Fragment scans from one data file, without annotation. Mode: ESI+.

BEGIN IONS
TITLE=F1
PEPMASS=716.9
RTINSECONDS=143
319.2 100
320.2 16
397.2 75
398.2 18
401.3 50
402.2 11
515.3 69
516.3 18
597.3 86
598.3 20
END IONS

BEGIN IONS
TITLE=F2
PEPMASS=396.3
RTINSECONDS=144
238.0 15
239.1 26
240.1 12
252.1 9
253.1 17
363.3 10
378.3 9
379.4 9
380.2 100
381.2 14
END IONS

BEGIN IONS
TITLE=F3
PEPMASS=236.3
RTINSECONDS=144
109.9 12
117.9 100
119.0 7
132.0 7
148.9 10
162.0 13
165.9 25
189.9 6
207.0 15
217.0 5
END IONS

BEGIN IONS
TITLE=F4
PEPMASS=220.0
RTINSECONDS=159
102.1 10
116.8 56
117.9 21
118.9 21
119.9 8
133.0 36
148.1 4
161.1 10
176.0 100
201.0 7
END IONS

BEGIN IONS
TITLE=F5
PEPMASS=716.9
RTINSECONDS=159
319.3 100
320.3 13
397.3 84
398.3 19
401.2 54
402.2 11
515.4 65
516.4 18
597.4 96
598.4 22
END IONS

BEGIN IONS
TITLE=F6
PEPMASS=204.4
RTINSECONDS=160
74.0 9
100.0 30
113.0 20
125.0 7
139.9 51
142.9 45
185.0 100
186.1 27
187.0 13
191.9 9
END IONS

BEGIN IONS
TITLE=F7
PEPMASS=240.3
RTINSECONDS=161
83.0 49
129.0 27
139.1 20
169.1 19
197.3 35
198.1 14
212.1 18
222.1 100
223.1 92
225.1 26
END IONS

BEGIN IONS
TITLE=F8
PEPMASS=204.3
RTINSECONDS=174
100.0 20
112.9 13
124.9 18
125.9 10
139.8 34
142.9 37
158.0 9
185.0 100
185.9 23
186.9 9
END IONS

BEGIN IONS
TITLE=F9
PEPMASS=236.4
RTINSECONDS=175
109.9 19
117.9 100
119.0 9
148.9 14
162.0 20
165.9 42
190.1 6
191.9 7
207.0 25
217.0 7
END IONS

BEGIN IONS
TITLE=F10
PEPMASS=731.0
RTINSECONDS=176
319.2 100
320.2 13
401.2 59
411.3 84
412.3 20
519.3 37
529.4 68
530.4 17
611.4 98
612.3 27
END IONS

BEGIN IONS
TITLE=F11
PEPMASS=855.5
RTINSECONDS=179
485.0 6
512.1 13
627.7 3
679.2 14
707.1 10
737.6 100
804.1 5
835.9 4
836.6 3
END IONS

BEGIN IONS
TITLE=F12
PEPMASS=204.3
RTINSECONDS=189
100.0 24
112.9 15
125.0 30
140.0 26
142.9 45
172.2 12
185.0 100
186.0 41
187.1 15
188.0 55
END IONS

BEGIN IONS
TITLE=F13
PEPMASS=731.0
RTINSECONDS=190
319.3 93
320.2 13
401.2 52
411.2 75
412.3 23
519.3 35
529.4 68
530.4 19
611.3 100
612.3 24
END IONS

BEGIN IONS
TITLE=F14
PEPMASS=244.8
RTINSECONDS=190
120.0 47
147.0 13
156.0 25
181.0 82
185.0 57
186.1 11
217.0 88
226.1 38
227.0 100
228.1 17
END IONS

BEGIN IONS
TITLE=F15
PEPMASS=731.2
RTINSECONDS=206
319.2 99
320.2 17
401.2 52
411.2 87
412.2 26
519.3 23
529.4 76
530.5 18
611.3 100
612.4 30
END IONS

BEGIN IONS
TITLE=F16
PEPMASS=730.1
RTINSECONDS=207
319.2 100
401.2 55
402.2 13
411.2 95
412.2 20
519.4 36
529.4 68
530.4 15
611.4 90
612.4 20
END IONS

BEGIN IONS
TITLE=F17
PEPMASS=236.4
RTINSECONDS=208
109.9 47
117.9 100
137.9 13
148.9 28
162.0 50
166.0 100
189.9 17
192.0 13
207.0 56
217.0 16
END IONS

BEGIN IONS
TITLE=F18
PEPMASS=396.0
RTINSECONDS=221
161.0 9
238.1 39
239.1 33
240.1 11
252.1 25
253.1 21
362.3 10
379.3 100
380.3 76
381.3 10
END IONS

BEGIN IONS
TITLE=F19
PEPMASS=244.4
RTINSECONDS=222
119.9 18
147.0 10
155.9 13
181.0 49
185.1 40
217.0 45
225.0 31
226.1 100
227.0 65
228.2 9
END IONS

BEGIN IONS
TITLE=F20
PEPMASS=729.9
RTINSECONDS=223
319.2 100
401.2 60
402.3 16
411.2 97
412.3 19
519.3 33
529.4 56
530.5 18
611.4 84
612.4 26
END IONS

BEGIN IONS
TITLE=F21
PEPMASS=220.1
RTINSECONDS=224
130.9 3
148.9 21
150.1 3
151.1 14
164.1 4
177.0 100
178.1 15
202.2 3
END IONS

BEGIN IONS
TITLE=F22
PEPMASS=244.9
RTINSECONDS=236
119.9 44
147.0 8
155.9 17
181.0 76
185.1 39
200.1 10
217.0 100
226.1 22
227.0 82
228.0 21
END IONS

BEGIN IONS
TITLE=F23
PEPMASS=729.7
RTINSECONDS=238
319.2 100
320.2 14
401.2 64
411.2 93
412.3 20
519.4 35
529.4 58
530.3 18
611.3 79
612.3 19
END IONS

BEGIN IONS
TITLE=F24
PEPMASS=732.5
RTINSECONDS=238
319.3 66
320.2 48
401.2 28
402.3 29
412.2 46
413.3 56
530.5 29
531.4 71
612.4 32
613.3 100
END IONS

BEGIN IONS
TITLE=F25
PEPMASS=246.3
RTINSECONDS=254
119.9 46
156.0 18
163.1 14
175.1 13
181.0 65
217.1 100
219.1 15
227.1 23
228.1 34
229.0 41
END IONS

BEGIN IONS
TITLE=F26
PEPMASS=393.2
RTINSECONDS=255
161.1 7
174.9 6
232.3 5
238.0 28
239.0 17
252.1 22
253.1 10
362.3 10
377.2 17
379.2 100
END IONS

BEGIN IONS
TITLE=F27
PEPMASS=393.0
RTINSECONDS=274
161.0 7
175.0 7
232.2 5
238.0 31
239.1 16
252.1 23
253.1 9
362.2 8
377.2 14
379.2 100
END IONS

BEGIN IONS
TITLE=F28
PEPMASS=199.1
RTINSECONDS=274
138.0 6
154.0 100
155.0 12
162.9 5
180.0 23
180.9 22
END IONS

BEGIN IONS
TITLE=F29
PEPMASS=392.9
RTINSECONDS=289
161.0 6
175.0 7
238.0 28
239.0 19
252.0 21
253.1 10
295.2 5
362.3 8
377.2 16
379.3 100
END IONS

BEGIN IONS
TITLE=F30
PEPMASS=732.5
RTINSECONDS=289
319.2 55
320.2 37
401.2 30
402.2 25
412.2 33
413.3 45
519.3 24
530.4 28
531.4 56
613.4 100
END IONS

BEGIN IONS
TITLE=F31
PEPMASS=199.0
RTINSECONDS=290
137.9 8
154.0 100
155.0 17
162.9 7
180.0 37
180.9 28
END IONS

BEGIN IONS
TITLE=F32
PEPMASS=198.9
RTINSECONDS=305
138.0 8
154.0 100
155.0 11
162.9 12
179.9 50
181.0 23
END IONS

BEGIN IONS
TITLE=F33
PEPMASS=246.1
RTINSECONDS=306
120.0 48
156.0 14
181.0 78
185.1 13
217.0 100
218.1 11
219.1 15
227.1 32
228.0 34
229.1 18
END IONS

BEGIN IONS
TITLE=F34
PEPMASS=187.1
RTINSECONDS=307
106.0 3
113.0 8
122.0 3
124.0 7
142.1 6
145.9 30
158.0 11
167.9 94
169.0 100
170.0 8
END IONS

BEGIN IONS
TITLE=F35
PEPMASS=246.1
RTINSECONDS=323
119.9 54
156.0 21
163.1 14
181.0 94
185.1 13
217.0 100
219.0 12
227.0 38
228.1 41
229.0 21
END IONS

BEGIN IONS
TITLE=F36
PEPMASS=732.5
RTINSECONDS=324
319.2 59
320.2 45
401.2 22
402.3 24
403.3 22
412.4 32
413.3 43
530.4 28
531.5 60
613.3 100
END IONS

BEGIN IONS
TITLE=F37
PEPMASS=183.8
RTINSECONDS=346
109.0 8
124.9 12
137.0 16
138.1 6
155.1 8
156.2 4
165.0 41
166.0 100
167.1 11
174.3 7
END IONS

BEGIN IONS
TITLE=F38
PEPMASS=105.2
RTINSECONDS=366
57.9 6
59.9 100
61.0 5
85.9 35
86.8 79
87.9 9
END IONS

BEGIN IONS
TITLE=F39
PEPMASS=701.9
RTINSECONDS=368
201.1 10
319.3 37
383.3 31
384.3 6
401.2 22
501.4 21
519.3 100
520.4 18
582.5 10
583.4 28
END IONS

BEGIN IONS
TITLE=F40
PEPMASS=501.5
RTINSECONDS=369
201.1 45
300.4 10
301.3 55
302.1 7
316.1 7
382.3 22
383.3 100
384.2 12
398.3 7
416.2 13
END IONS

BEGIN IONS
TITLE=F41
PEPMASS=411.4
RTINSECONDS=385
240.1 64
241.1 11
254.1 3
378.3 17
379.3 6
392.3 100
393.3 30
394.3 6
395.3 26
396.2 7
END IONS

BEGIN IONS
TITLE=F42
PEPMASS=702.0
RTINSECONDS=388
201.1 8
303.2 6
319.3 34
383.2 29
401.2 24
501.4 20
519.4 100
520.4 17
582.5 9
583.4 27
END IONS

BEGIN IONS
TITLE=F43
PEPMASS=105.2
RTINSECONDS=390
58.0 5
59.9 100
61.0 5
85.9 28
86.9 64
87.9 7
END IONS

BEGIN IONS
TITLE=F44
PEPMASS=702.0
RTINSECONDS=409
201.2 6
319.2 28
383.2 24
401.2 16
501.4 17
519.3 100
520.4 23
582.5 9
583.3 22
584.4 6
END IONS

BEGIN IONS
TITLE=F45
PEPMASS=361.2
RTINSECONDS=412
118.0 6
163.0 6
214.0 16
217.1 10
245.1 35
325.0 100
326.1 7
342.3 9
343.1 23
344.2 5
END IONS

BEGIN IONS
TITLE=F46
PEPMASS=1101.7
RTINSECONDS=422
394.3 69
395.4 37
738.4 19
754.3 29
1051.5 32
1052.5 15
1068.0 74
1068.6 100
1069.3 44
1078.5 14
END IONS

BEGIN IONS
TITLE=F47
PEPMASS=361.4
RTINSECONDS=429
201.2 7
214.0 19
217.1 13
244.2 7
245.1 44
246.1 11
325.0 100
326.1 16
342.1 21
343.2 21
END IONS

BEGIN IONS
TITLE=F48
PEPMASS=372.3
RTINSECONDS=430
118.0 22
191.9 14
254.1 100
255.1 15
282.0 4
END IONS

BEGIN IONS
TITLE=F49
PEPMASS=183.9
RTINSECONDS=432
109.1 6
125.0 13
137.0 22
138.0 4
154.9 9
165.0 41
165.9 100
167.1 9
171.5 5
174.6 5
END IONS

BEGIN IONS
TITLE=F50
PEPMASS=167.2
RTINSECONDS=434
120.0 21
120.9 5
124.1 10
137.9 14
148.0 100
149.0 22
END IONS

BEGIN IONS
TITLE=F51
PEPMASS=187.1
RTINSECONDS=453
113.0 6
124.0 36
146.0 18
158.1 6
167.9 71
168.9 100
170.0 16
170.9 5
END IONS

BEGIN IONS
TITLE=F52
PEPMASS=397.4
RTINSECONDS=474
239.0 20
240.0 21
241.1 8
253.1 10
254.1 14
364.3 8
379.2 10
380.3 13
381.3 100
382.3 10
END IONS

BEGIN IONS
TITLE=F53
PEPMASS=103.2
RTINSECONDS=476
59.9 100
73.9 29
83.9 21
84.9 11
86.0 9
86.9 7
END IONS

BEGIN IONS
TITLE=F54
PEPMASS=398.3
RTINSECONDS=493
207.0 13
239.1 8
240.1 11
241.1 7
254.2 10
365.3 8
379.2 24
380.3 70
381.3 29
382.1 100
END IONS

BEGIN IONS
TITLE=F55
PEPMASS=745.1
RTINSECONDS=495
319.2 99
320.2 13
401.2 60
402.3 11
425.3 83
426.3 21
543.4 67
544.4 19
625.4 100
626.4 28
END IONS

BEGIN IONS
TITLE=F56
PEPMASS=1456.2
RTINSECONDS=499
1290.4 12
1352.9 27
1374.1 11
1381.0 22
1401.7 8
1423.9 85
1424.6 100
1425.3 31
1435.7 15
1439.0 13
END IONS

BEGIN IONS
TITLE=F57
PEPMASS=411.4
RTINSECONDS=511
240.0 63
241.1 11
254.1 3
378.3 27
379.3 9
392.4 100
393.3 29
394.3 9
395.3 39
396.3 9
END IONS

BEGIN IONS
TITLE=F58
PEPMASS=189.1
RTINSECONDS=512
60.0 6
123.9 100
124.9 6
130.0 16
142.9 4
144.0 6
146.0 12
169.9 11
171.0 47
171.9 5
END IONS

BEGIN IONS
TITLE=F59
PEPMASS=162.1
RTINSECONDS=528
60.0 77
83.9 14
102.0 25
102.9 61
129.1 8
129.9 34
133.0 14
143.0 20
143.9 100
145.0 12
END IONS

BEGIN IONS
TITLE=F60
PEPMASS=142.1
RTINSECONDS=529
73.9 7
74.9 27
95.9 13
96.9 100
100.9 19
END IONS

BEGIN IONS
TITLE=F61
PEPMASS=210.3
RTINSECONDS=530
110.0 34
125.0 11
164.0 23
165.9 27
181.0 85
182.1 22
183.1 17
191.0 11
192.1 100
192.9 18
END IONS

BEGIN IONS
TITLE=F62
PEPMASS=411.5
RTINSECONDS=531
240.1 65
241.1 11
254.1 4
378.3 26
379.3 9
392.3 100
393.3 31
394.2 10
395.3 39
396.2 10
END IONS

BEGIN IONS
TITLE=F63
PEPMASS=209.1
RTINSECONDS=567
84.0 13
125.0 27
140.0 14
153.0 11
164.0 16
166.0 27
181.1 100
189.9 43
191.0 31
192.0 74
END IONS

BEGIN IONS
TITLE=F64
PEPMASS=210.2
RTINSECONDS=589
109.9 32
146.0 14
164.0 15
166.0 26
181.0 74
182.1 19
183.2 13
191.1 12
192.0 100
193.1 11
END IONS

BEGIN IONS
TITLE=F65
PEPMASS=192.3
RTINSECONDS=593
61.9 13
123.0 6
146.9 4
149.1 4
162.1 7
173.0 96
173.9 100
174.9 23
182.9 11
183.5 4
END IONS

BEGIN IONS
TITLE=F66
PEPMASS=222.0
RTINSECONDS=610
103.9 100
117.0 7
118.0 15
163.1 11
175.0 15
177.1 24
198.8 6
203.0 50
204.1 25
205.2 19
END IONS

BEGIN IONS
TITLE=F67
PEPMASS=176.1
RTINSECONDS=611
59.8 44
115.9 31
130.0 23
157.0 100
157.9 73
159.0 43
END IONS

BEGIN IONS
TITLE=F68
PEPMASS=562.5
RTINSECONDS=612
201.0 53
243.0 71
244.2 13
319.2 100
320.2 14
361.2 61
362.3 13
401.1 22
443.2 86
444.2 15
END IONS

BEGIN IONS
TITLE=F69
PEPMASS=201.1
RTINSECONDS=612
67.0 5
84.1 22
99.8 26
122.1 14
137.1 4
138.1 10
154.1 100
155.1 5
165.0 99
183.1 46
END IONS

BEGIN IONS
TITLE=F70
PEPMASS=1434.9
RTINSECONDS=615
1154.5 8
1327.0 5
1328.7 7
1352.2 19
1402.8 100
1403.6 30
1404.2 10
1405.0 6
1414.6 5
1415.9 5
END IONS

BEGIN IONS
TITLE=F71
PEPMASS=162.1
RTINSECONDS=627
59.9 82
84.0 14
102.0 25
102.9 68
112.0 7
129.1 7
130.0 32
133.0 13
143.0 22
143.9 100
END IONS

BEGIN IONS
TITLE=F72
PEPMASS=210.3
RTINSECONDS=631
110.0 28
146.0 12
164.0 20
166.0 30
181.0 78
182.0 16
183.1 12
191.1 9
192.0 100
193.0 18
END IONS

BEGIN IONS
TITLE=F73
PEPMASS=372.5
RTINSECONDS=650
117.9 23
192.0 10
254.1 100
255.1 14
END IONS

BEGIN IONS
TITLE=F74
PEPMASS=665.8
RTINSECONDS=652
465.2 21
493.2 22
523.2 100
550.3 25
590.3 28
605.3 66
606.3 27
619.3 57
647.3 80
648.3 26
END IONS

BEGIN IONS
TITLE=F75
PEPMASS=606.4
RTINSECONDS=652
405.3 11
423.1 21
441.2 9
445.1 8
463.2 48
478.3 9
522.2 38
587.2 14
588.2 100
589.3 21
END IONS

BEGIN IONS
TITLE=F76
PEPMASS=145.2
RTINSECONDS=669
83.9 4
86.0 7
96.9 15
97.9 62
101.0 9
102.0 13
126.0 6
127.0 4
127.9 100
END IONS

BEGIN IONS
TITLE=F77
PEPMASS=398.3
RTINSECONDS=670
207.0 12
239.1 12
240.1 12
241.1 12
254.2 10
255.2 8
379.2 20
380.2 49
381.2 15
382.1 100
END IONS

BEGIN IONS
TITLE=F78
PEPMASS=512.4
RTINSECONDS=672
331.1 9
365.1 8
366.2 4
393.2 4
394.3 100
395.3 37
475.3 5
477.2 4
493.1 8
494.1 14
END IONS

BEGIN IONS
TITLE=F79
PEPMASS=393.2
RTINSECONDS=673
120.0 8
232.2 6
238.1 25
239.2 16
252.2 18
253.1 9
336.5 9
362.2 5
377.3 6
379.2 100
END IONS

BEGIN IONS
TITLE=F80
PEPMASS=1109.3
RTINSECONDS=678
754.3 22
755.5 7
1058.5 8
1059.2 8
1076.2 100
1077.0 43
1077.9 15
1086.5 5
END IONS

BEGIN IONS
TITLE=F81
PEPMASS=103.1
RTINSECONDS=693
60.0 24
71.8 4
73.9 100
75.0 4
83.8 48
85.0 10
END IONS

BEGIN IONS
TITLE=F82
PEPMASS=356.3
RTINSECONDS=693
176.1 40
209.1 20
226.0 11
310.3 17
320.3 15
323.2 6
337.2 38
338.2 100
339.1 56
344.4 7
END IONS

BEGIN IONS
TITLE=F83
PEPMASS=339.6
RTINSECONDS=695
170.2 4
212.2 6
226.2 6
240.2 8
268.3 5
282.3 5
303.3 48
304.3 21
321.3 100
322.3 37
END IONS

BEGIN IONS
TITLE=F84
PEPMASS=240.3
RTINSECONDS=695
111.2 10
124.9 7
135.1 11
141.9 15
150.3 4
170.1 13
205.2 40
222.2 12
223.2 100
224.2 11
END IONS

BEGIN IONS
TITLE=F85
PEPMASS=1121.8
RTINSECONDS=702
1080.1 26
1088.3 31
1089.5 100
1090.2 92
1090.9 34
1098.1 38
1098.6 46
1099.7 27
1100.8 42
1102.5 33
END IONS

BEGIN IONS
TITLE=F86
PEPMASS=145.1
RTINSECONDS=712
84.0 4
86.0 10
97.0 17
97.9 74
101.0 9
102.0 18
117.1 3
126.0 4
127.9 100
END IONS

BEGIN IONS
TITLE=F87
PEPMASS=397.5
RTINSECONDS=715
239.1 14
240.1 17
241.1 6
253.2 9
254.1 11
364.3 7
379.3 7
380.3 9
381.3 100
382.3 7
END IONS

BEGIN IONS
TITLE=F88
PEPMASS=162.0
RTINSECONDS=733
59.9 41
89.9 17
102.0 13
102.9 33
115.0 22
129.0 11
130.1 14
133.0 39
143.0 43
144.1 100
END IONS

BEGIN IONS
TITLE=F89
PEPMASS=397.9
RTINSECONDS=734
239.0 26
240.1 33
241.1 17
253.1 13
254.1 21
255.2 17
379.2 27
380.2 56
381.3 100
382.3 97
END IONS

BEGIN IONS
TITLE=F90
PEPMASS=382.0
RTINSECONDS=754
191.0 35
226.1 29
239.1 48
240.1 30
352.4 43
353.4 53
363.2 51
364.2 58
365.3 84
366.3 100
END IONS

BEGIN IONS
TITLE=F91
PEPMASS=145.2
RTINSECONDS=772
83.9 5
86.0 7
96.9 14
97.9 61
101.0 6
101.9 14
126.0 4
128.0 100
END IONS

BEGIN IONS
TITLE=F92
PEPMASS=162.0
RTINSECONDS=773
59.9 76
90.0 15
102.0 15
102.9 55
115.0 11
129.1 15
130.0 27
133.0 26
142.9 32
144.0 100
END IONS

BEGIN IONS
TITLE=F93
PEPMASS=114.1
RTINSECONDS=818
70.1 3
78.9 17
85.9 100
94.9 12
95.9 28
97.0 7
102.2 6
END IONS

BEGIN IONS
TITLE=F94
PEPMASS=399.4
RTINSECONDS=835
140.0 9
219.2 4
250.1 100
251.0 8
266.2 4
298.1 49
380.3 50
381.2 38
382.1 40
383.2 6
END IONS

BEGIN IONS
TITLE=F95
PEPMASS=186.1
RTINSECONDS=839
105.0 5
157.0 3
166.9 100
167.9 68
169.1 27
END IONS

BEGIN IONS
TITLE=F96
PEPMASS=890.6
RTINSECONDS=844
391.4 4
392.4 26
393.4 19
394.3 100
395.4 61
408.2 10
410.0 4
746.7 4
871.1 8
873.4 6
END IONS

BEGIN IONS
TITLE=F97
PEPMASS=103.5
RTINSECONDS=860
58.0 5
59.9 73
85.9 48
86.9 100
91.5 7
END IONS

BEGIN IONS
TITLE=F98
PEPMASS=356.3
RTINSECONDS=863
129.0 26
176.0 93
250.1 27
265.4 19
298.2 53
312.2 26
337.1 68
338.1 100
339.2 85
346.4 18
END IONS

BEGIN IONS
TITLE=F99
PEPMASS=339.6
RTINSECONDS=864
158.8 16
184.1 7
192.1 8
268.1 9
292.1 13
295.1 8
303.2 40
304.2 11
321.2 100
322.3 41
END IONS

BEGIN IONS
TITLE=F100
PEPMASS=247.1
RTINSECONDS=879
118.0 96
133.1 40
150.1 46
178.1 34
192.1 33
218.1 32
220.1 42
228.1 41
229.1 100
230.0 52
END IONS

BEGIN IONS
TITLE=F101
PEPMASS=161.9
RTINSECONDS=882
59.9 100
83.9 22
102.0 23
102.9 84
115.0 12
130.0 34
133.0 23
135.1 22
143.0 31
144.1 67
END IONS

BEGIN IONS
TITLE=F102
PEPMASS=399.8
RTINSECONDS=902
140.1 4
219.0 6
250.0 100
251.1 7
284.2 5
298.0 40
299.1 6
381.3 21
382.2 25
383.2 5
END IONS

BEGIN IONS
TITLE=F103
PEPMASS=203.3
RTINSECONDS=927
113.0 26
142.9 100
156.1 13
157.1 13
158.1 21
172.0 12
185.0 84
186.1 18
191.0 11
191.8 12
END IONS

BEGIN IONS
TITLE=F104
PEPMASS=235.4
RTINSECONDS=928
109.9 42
137.9 12
162.0 55
166.0 100
167.0 9
190.0 19
207.0 62
208.0 9
217.0 24
218.0 8
END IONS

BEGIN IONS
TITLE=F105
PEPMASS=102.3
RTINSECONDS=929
70.0 5
73.9 58
81.4 24
82.8 17
83.9 15
90.3 100
90.9 4
99.2 9
END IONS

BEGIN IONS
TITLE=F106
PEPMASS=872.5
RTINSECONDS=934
339.4 4
372.5 17
393.2 9
394.4 100
395.4 17
553.4 9
800.5 16
801.7 5
814.5 3
END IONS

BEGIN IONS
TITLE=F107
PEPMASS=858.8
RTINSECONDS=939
392.3 16
393.7 11
394.3 100
395.4 16
601.5 4
671.2 6
END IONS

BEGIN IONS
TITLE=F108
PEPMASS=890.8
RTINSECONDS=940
392.6 3
394.3 100
395.4 51
860.8 11
878.3 8
END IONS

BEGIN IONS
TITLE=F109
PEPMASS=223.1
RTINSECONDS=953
153.1 14
165.1 16
177.0 98
178.0 14
191.1 100
194.1 55
195.0 28
204.1 33
205.1 44
210.8 17
END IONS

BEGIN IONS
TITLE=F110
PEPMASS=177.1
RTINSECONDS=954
107.9 4
121.0 4
148.9 100
158.0 11
159.0 92
160.0 7
END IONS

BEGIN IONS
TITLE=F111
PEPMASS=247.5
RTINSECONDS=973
117.9 100
121.1 29
133.0 39
150.1 51
203.2 33
204.1 42
219.1 31
228.2 31
229.0 80
230.1 83
END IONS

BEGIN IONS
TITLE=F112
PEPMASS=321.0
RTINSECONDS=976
118.1 4
139.9 100
203.1 8
204.1 3
261.1 11
302.2 13
303.1 38
304.1 16
307.1 3
312.3 4
END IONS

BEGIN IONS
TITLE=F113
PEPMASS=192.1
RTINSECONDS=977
61.8 18
118.0 4
162.1 5
172.9 100
173.9 62
174.9 13
176.0 3
183.0 9
END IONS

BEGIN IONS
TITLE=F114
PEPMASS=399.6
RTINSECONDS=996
140.1 10
203.0 5
250.0 100
251.0 7
298.1 50
299.2 5
380.2 22
381.1 13
382.0 25
383.2 10
END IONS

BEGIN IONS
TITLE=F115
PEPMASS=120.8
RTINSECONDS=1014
57.9 4
58.9 6
72.0 7
73.9 97
75.0 6
92.9 10
101.9 100
103.0 11
END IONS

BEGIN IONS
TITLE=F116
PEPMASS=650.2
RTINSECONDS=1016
325.2 24
477.3 25
489.2 26
507.3 78
508.2 19
574.2 23
589.3 49
603.3 56
631.3 100
632.3 42
END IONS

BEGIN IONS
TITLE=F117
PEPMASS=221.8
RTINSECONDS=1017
103.9 100
117.0 8
118.0 14
163.1 13
175.0 13
176.0 9
177.0 28
203.0 62
203.9 20
205.1 8
END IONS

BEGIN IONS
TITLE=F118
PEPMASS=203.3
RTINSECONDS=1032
73.9 10
112.9 40
140.0 17
143.0 67
157.9 19
159.9 7
174.0 7
185.0 100
185.9 28
193.6 13
END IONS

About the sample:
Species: Streptomyces coelicolor
Acquired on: LTQ FT
Preparation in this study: nanoDESI-MS directly from colonies on agar; polar and non-polar extraction solvents; LTQ FT instrument.
Time: day 4
Material: colony on agar
Method: nanoDESI-MS non-polar
Treatment: untreated control
Data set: Streptomyces coelicolor vs. bacterial signaling molecules
